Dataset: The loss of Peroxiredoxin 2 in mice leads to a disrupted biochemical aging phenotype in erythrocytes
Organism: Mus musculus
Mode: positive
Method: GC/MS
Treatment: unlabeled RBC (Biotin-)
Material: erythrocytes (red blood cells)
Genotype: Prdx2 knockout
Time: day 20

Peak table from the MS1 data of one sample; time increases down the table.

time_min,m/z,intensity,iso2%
14.71,463.7,1.4e5,-
14.71,344.5,1.0e5,-
14.71,317.4,9.7e4,-
14.71,280.2,8.2e4,-
14.71,402.2,7.4e4,-
14.71,290.5,6.9e4,-
14.71,237.7,6.5e4,-
14.71,372.4,3.1e5,-
14.71,222.2,1.7e5,-
14.71,60.1,1.6e5,-
14.71,357.0,1.3e5,-
14.71,289.4,1.3e5,-
14.71,448.4,8.6e4,-
14.71,286.8,8.0e4,-
14.71,62.1,7.9e4,-
14.71,462.6,7.6e4,-
14.72,235.3,3.0e5,25
14.72,140.3,2.3e5,-
14.72,250.9,1.6e5,-
14.72,100.1,1.5e5,-
14.72,441.0,1.4e5,-
14.72,295.2,1.1e5,-
14.72,317.1,1.0e5,-
14.72,346.4,9.7e4,-
14.72,348.3,8.1e4,-
14.72,194.3,3.2e5,-
14.72,244.7,3.2e5,-
14.72,184.3,2.9e5,-
14.72,243.2,2.7e5,-
14.72,365.1,2.7e5,-
14.72,315.3,2.6e5,-
14.72,114.1,2.6e5,-
14.72,287.4,2.4e5,-
14.72,90.1,2.3e5,-
14.72,225.2,2.3e5,-
14.72,350.6,2.3e5,-
14.72,239.2,2.1e5,-
14.72,253.0,2.0e5,-
14.72,312.4,1.8e5,-
14.72,297.1,1.8e5,-
14.72,258.3,1.7e5,-
14.72,286.2,1.6e5,-
14.72,288.2,1.5e5,-
14.72,250.1,1.4e5,-
14.72,442.2,1.3e5,-
14.72,223.1,1.3e5,-
14.72,430.5,1.3e5,-
14.72,88.2,1.3e5,-
14.72,269.3,1.3e5,-
14.72,251.1,1.3e5,-
14.72,297.8,1.2e5,-
14.72,401.2,1.1e5,-
14.72,322.9,1.0e5,-
14.72,431.4,1.0e5,-
14.72,454.0,9.6e4,-
14.72,321.2,7.7e4,-
14.72,304.3,7.7e4,-
14.72,320.1,7.7e4,-
14.72,387.2,7.0e4,-
14.73,170.2,3.2e5,-
14.73,210.1,3.1e5,-
14.73,65.1,2.9e5,-
14.73,102.2,2.9e5,-
14.73,253.5,2.6e5,-
14.73,180.2,2.6e5,-
14.73,242.2,2.4e5,-
14.73,271.3,2.3e5,-
14.73,456.5,2.2e5,-
14.73,324.1,2.2e5,-
14.73,66.1,2.1e5,-
14.73,87.1,2.0e5,-
14.73,345.3,2.0e5,-
14.73,363.6,2.0e5,-
14.73,323.4,2.0e5,-
14.73,297.4,1.9e5,-
14.73,272.2,1.8e5,-
14.73,429.2,1.7e5,-
14.73,349.4,1.7e5,-
14.73,284.3,1.7e5,-
14.73,350.2,1.7e5,-
14.73,322.2,1.6e5,-
14.73,361.5,1.6e5,-
14.73,226.2,1.6e5,-
14.73,285.3,1.5e5,-
14.73,240.3,1.5e5,-
14.73,415.1,1.4e5,-
14.73,244.0,1.4e5,-
14.73,252.0,1.2e5,-
14.73,416.2,1.2e5,-
14.73,430.9,1.1e5,-
14.73,362.6,1.1e5,-
14.73,318.2,1.0e5,-
14.73,298.5,1.0e5,-
14.73,291.3,1.0e5,-
14.73,268.2,9.7e4,-
14.73,438.9,8.8e4,-
14.73,430.2,8.8e4,-
14.73,52.3,8.1e4,-
14.73,426.3,7.2e4,-
14.73,348.7,6.4e4,-
14.73,299.4,2.2e5,-
14.74,204.8,1.4e5,-
14.75,149.7,7.4e4,-
14.75,81.4,1.2e5,-
14.75,305.4,6.5e4,-
14.76,203.5,7.8e4,-
14.76,314.2,7.3e4,-
14.76,197.3,7.1e4,-
14.76,160.6,7.3e4,-
14.77,268.1,9.4e4,-
14.77,68.6,7.3e4,-
14.77,280.0,1.0e5,-
14.78,328.9,1.2e5,-
14.78,130.4,8.2e4,-
14.79,188.9,6.5e4,-
14.79,129.3,2.5e5,-
14.80,279.4,6.7e4,-
14.80,354.5,6.5e4,-
14.81,190.2,1.2e5,-
14.81,132.8,2.0e5,-
14.81,81.1,1.1e5,-
14.82,401.1,7.7e4,-
14.82,203.1,6.7e4,-
14.83,194.0,7.4e4,-
14.83,269.1,6.8e4,-
14.83,223.2,6.8e4,-
14.83,357.3,6.5e4,-
14.83,206.1,3.1e5,-
14.83,134.9,1.5e5,-
14.83,72.2,2.1e5,-
14.83,68.9,1.1e5,-
14.83,189.4,6.7e4,-
14.85,266.0,9.0e4,-
14.85,430.9,6.7e4,-
14.85,295.1,6.6e4,-
14.85,95.9,1.6e5,-
14.85,93.1,9.0e4,-
14.85,250.9,8.0e4,-
14.86,146.5,2.0e5,-
14.86,429.2,1.7e5,-
14.86,210.2,8.3e4,-
14.86,81.0,1.3e5,-
14.87,313.2,8.2e4,-
14.87,327.7,7.8e4,-
14.87,255.2,6.6e4,-
14.87,343.3,1.0e5,-
14.87,339.2,6.4e4,-
14.88,203.2,6.9e4,-
14.88,132.6,1.2e5,-
14.88,97.2,6.7e4,-
14.88,145.4,8.4e4,-
14.89,116.8,8.7e4,-
14.89,326.0,8.0e4,-
14.89,81.2,7.3e4,-
14.89,56.1,6.5e4,-
14.89,206.1,2.5e5,-
14.90,354.5,7.9e4,-
14.90,328.7,7.8e4,-
14.90,219.2,7.4e4,-
14.90,325.0,2.1e5,-
14.90,279.8,6.8e4,-
14.91,428.8,7.5e4,-
14.92,176.7,6.5e4,-
14.93,264.8,8.0e4,-
14.93,324.6,7.4e4,-
14.93,204.1,7.4e4,-
14.93,130.8,8.9e4,-
14.93,265.4,8.2e4,-
14.94,71.1,6.5e4,-
14.94,96.5,1.3e5,-
14.94,339.7,1.0e5,-
14.94,430.2,8.7e4,-
14.94,115.1,7.0e4,-
14.94,431.2,6.9e4,-
14.95,148.1,1.5e5,-
14.96,178.4,7.9e4,-
14.96,313.1,7.3e4,-
14.96,429.8,6.7e4,-
14.96,325.0,1.8e5,-
14.96,220.6,7.9e4,-
14.96,356.2,7.4e4,-
14.97,95.2,1.0e5,-
14.98,177.1,1.1e5,-
14.98,134.1,9.1e4,-
14.98,162.5,7.0e4,-
14.99,97.0,1.0e5,-
14.99,149.2,9.9e4,-
14.99,81.3,7.9e4,-
15.00,59.0,1.3e5,-
15.00,129.1,1.2e5,-
15.00,132.4,1.1e5,-
15.00,131.2,9.8e4,-
15.00,145.1,8.3e4,-
15.00,205.2,1.5e5,-
15.00,117.0,1.0e5,-
15.00,163.1,7.6e4,-
15.01,431.2,8.9e4,-
15.01,401.1,8.8e4,-
15.01,268.2,7.8e4,-
15.01,251.0,7.7e4,-
